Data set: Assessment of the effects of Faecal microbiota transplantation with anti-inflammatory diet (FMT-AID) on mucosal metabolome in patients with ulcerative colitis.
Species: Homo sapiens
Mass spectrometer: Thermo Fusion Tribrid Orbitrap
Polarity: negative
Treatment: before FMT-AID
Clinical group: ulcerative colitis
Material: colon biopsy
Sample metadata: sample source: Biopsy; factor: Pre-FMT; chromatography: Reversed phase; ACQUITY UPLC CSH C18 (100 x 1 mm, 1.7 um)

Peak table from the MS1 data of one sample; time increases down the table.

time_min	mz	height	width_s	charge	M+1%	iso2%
12.00	190.891	4.0e4	12	-	-	-
12.00	144.904	3.5e4	12	-	-	-
12.00	158.928	3.4e4	12	-	-	-
12.00	182.859	3.4e4	14	-	-	-
12.00	90.994	3.2e4	103	-	-	-
12.00	268.907	2.8e4	14	-	-	-
12.00	146.901	2.6e4	11	-	-	-
12.00	334.898	2.4e4	14	-	-	-
12.00	256.881	2.3e4	12	-	-	-
12.00	112.940	2.3e4	14	-	-	-
12.00	136.894	1.5e4	43	-	-	-
12.00	192.890	1.3e4	12	-	-	-
12.00	114.939	1.2e4	9	-	-	-
12.00	148.900	1.2e4	7	-	-	-
12.00	606.275	1.1e4	12	-	-	-
12.00	182.900	1.1e4	60	-	-	-
12.00	187.942	1.0e4	91	-	-	-
12.00	379.922	8.6e3	37	-	-	-
12.03	178.865	7.1e4	14	-	-	-
12.03	515.153	2.4e4	27	-	-	-
12.03	182.861	2.4e4	12	-	-	-
12.03	138.871	2.4e4	14	-	-	-
12.03	138.869	2.4e4	14	-	-	-
12.03	258.878	2.2e4	12	-	-	-
12.03	270.906	2.0e4	11	-	-	-
12.03	184.858	2.0e4	14	-	-	-
12.03	330.899	1.7e4	37	-	-	-
12.03	315.127	1.7e4	45	-	-	-
12.03	140.868	1.6e4	12	-	-	-
12.03	134.922	1.5e4	84	-	-	-
12.03	336.895	1.5e4	9	-	-	-
12.03	130.948	1.2e4	23	-	-	-
12.03	396.868	1.1e4	7	-	-	-
12.03	255.233	1.1e4	50	-	-	-
12.03	117.936	1.0e4	23	-	-	-
12.06	166.994	3.3e4	23	-	-	-
12.06	172.832	2.9e4	21	-	-	-
12.06	100.935	2.7e4	30	-	-	-
12.06	115.923	2.1e4	37	-	-	-
12.06	402.885	1.5e4	18	-	-	-
12.06	526.849	1.2e4	37	-	-	-
12.06	287.612	1.1e4	18	-	-	-
12.09	172.830	7.2e4	23	-	-	-
12.09	154.974	5.1e4	36	-	-	-
12.09	244.972	5.0e4	20	-	-	-
12.09	508.876	3.7e4	55	-	-	-
12.09	174.829	3.2e4	20	-	-	-
12.09	260.902	3.2e4	57	-	-	-
12.09	294.885	1.4e4	78	-	-	-
12.09	218.972	1.3e4	12	-	-	-
12.09	266.919	1.2e4	32	-	-	-
12.09	269.212	9.1e3	21	-	-	-
12.12	270.971	4.5e4	23	-	-	-
12.12	246.075	3.6e4	20	-	-	-
12.12	294.954	2.2e4	23	-	-	-
12.12	452.923	1.8e4	34	-	-	-
12.12	328.890	1.8e4	39	-	-	-
12.12	233.057	1.8e4	28	-	-	-
12.12	159.947	1.7e4	27	-	-	-
12.12	100.935	1.7e4	27	-	-	-
12.12	238.078	1.3e4	21	-	-	-
12.12	256.992	1.2e4	12	-	-	-
12.12	112.988	1.2e4	9	-	-	-
12.12	236.026	1.1e4	14	-	-	-
12.12	176.826	1.0e4	12	-	-	-
12.12	396.877	1.0e4	16	-	-	-
12.12	174.952	9.9e3	21	-	-	-
12.12	181.977	9.3e3	7	-	-	-
12.12	224.062	8.4e3	11	-	-	-
12.12	112.052	8.3e3	32	-	-	-
12.15	192.993	6.9e4	28	-	-	-
12.15	242.976	4.0e4	27	-	-	-
12.15	216.977	1.1e4	16	-	-	-
12.15	644.852	1.1e4	44	-	-	-
12.18	267.044	6.0e4	27	2	23	-
12.18	396.891	2.2e4	43	-	-	-
12.18	204.957	1.7e4	36	-	-	-
12.18	334.969	1.5e4	12	-	-	-
12.18	421.254	1.4e4	44	-	-	-
12.18	430.860	1.3e4	50	-	-	-
12.18	247.065	1.2e4	16	-	-	-
12.18	323.125	1.1e4	16	-	-	-
12.18	318.875	1.1e4	23	-	-	-
12.18	169.014	1.1e4	39	-	-	-
12.18	498.848	8.7e3	41	-	-	-
12.20	230.956	8.3e4	46	-	-	-
12.20	152.978	7.3e4	50	-	-	-
12.20	202.997	7.3e4	30	-	-	-
12.20	266.036	4.6e4	25	-	-	-
12.20	198.932	4.2e4	41	-	-	-
12.20	231.052	3.4e4	29	-	-	-
12.20	185.038	3.0e4	28	-	-	-
12.20	514.893	3.0e4	46	-	-	-
12.20	320.953	2.4e4	21	-	-	-
12.20	207.968	2.2e4	39	-	-	-
12.20	364.125	1.8e4	96	-	-	-
12.20	240.929	1.3e4	62	-	-	-
12.20	336.856	8.9e3	12	-	-	-
12.20	177.903	8.7e3	28	-	-	-
12.23	306.919	2.7e4	68	-	-	-
12.23	576.864	2.0e4	50	-	-	-
12.23	254.054	1.5e4	28	-	-	-
12.23	284.878	1.2e4	32	-	-	-
12.23	314.055	1.1e4	23	-	-	-
12.23	116.926	1.0e4	20	-	-	-
12.23	216.922	8.5e3	20	-	-	-
12.26	240.081	3.1e4	110	-	-	-
12.26	306.938	2.8e4	41	-	-	-
12.26	185.911	1.8e4	30	-	-	-
12.26	436.877	1.8e4	46	-	-	-
12.26	266.018	1.7e4	28	-	-	-
12.26	253.919	1.7e4	44	-	-	-
12.26	251.031	1.2e4	16	-	-	-
12.26	582.881	1.2e4	55	-	-	-
12.26	327.921	1.1e4	44	-	-	-
12.26	292.462	1.1e4	55	-	-	-
12.26	249.964	8.6e3	12	-	-	-
12.26	184.950	7.5e3	27	-	-	-
12.26	258.039	7.4e3	32	-	-	-
12.29	215.922	7.1e4	30	-	-	-
12.29	232.915	5.7e4	89	-	-	-
12.29	150.983	3.2e4	48	-	-	-
12.29	280.938	1.8e4	28	-	-	-
12.29	258.021	1.5e4	25	-	-	-
12.29	374.907	1.3e4	59	-	-	-
12.29	504.865	1.1e4	55	-	-	-
12.29	248.073	1.1e4	20	-	-	-
12.29	442.894	9.5e3	18	-	-	-
12.29	201.906	9.3e3	55	-	-	-
12.29	388.874	8.3e3	27	-	-	-
12.32	188.903	1.4e4	50	-	-	-
12.32	370.887	1.1e4	75	-	-	-
12.32	349.907	1.1e4	48	-	-	-
12.32	203.499	1.1e4	21	-	-	-
12.32	195.953	1.0e4	43	-	-	-
12.32	297.036	9.9e3	25	-	-	-
12.35	146.923	4.6e4	16	-	-	-
12.35	282.029	9.8e3	36	-	-	-
12.35	178.963	8.7e3	43	-	-	-
12.35	112.972	8.5e3	16	-	-	-
12.35	172.061	6.4e3	9	-	-	-
12.38	300.902	4.3e4	78	-	-	-
12.38	238.932	3.4e4	80	-	-	-
12.38	197.022	1.8e4	76	-	-	-
12.38	131.951	1.3e4	60	-	-	-
12.38	174.002	8.4e3	34	-	-	-
12.38	94.981	7.6e3	7	-	-	-
12.38	200.056	7.3e3	18	-	-	-
12.38	155.046	7.2e3	14	-	-	-
12.41	91.005	4.5e4	23	-	-	-
12.41	91.013	4.1e4	16	-	-	-
12.41	368.890	3.0e4	68	-	-	-
12.41	222.950	1.9e4	55	-	-	-
12.41	351.905	1.3e4	53	-	-	-
12.41	339.878	1.3e4	44	-	-	-
12.41	362.873	1.1e4	66	-	-	-
12.41	323.029	9.3e3	68	-	-	-
12.41	357.922	8.3e3	18	-	-	-
12.44	279.867	1.7e4	41	-	-	-
12.44	271.929	1.6e4	57	-	-	-
12.44	112.999	1.4e4	61	-	-	-
12.44	243.890	1.0e4	41	-	-	-
12.44	140.012	8.7e3	34	-	-	-
12.44	331.846	8.5e3	30	-	-	-
12.47	119.947	7.6e4	77	-	-	-
12.47	322.114	2.0e4	98	-	-	-
12.47	136.863	1.5e4	28	-	-	-
12.47	325.538	1.2e4	39	-	-	-
12.47	174.961	1.1e4	21	-	-	-
12.47	222.947	1.1e4	60	-	-	-
12.47	122.975	8.3e3	16	-	-	-
12.47	88.040	6.8e3	12	-	-	-
12.50	180.900	2.6e4	87	-	-	-
12.50	302.899	1.4e4	57	-	-	-
12.50	213.880	1.2e4	46	-	-	-
12.50	271.835	8.9e3	25	-	-	-
12.50	342.060	8.8e3	34	-	-	-
12.50	358.861	7.6e3	14	-	-	-
12.53	90.994	3.7e4	28	-	-	-
12.53	207.015	3.1e4	66	-	-	-
12.53	92.928	2.4e4	64	-	-	-
12.53	165.894	2.1e4	70	-	-	-
12.53	213.915	2.0e4	50	-	-	-
12.53	289.934	1.9e4	50	-	-	-
12.53	329.849	1.1e4	39	-	-	-
12.53	261.939	8.6e3	50	-	-	-
12.53	289.895	8.4e3	36	-	-	-
12.53	547.958	8.2e3	12	-	-	-
12.56	166.924	5.4e4	91	1	14	-
12.56	234.912	1.8e4	85	-	-	-
12.56	135.895	1.4e4	59	-	-	-
12.56	233.861	1.4e4	37	-	-	-
12.56	235.858	9.7e3	41	-	-	-
12.59	136.892	3.9e4	66	-	-	-
12.59	219.952	2.8e4	69	-	-	-
12.59	174.887	2.4e4	48	-	-	-
12.59	193.952	2.4e4	55	-	-	-
12.59	299.924	1.2e4	50	-	-	-
12.59	146.983	8.8e3	55	-	-	-
12.59	290.874	8.7e3	30	-	-	-
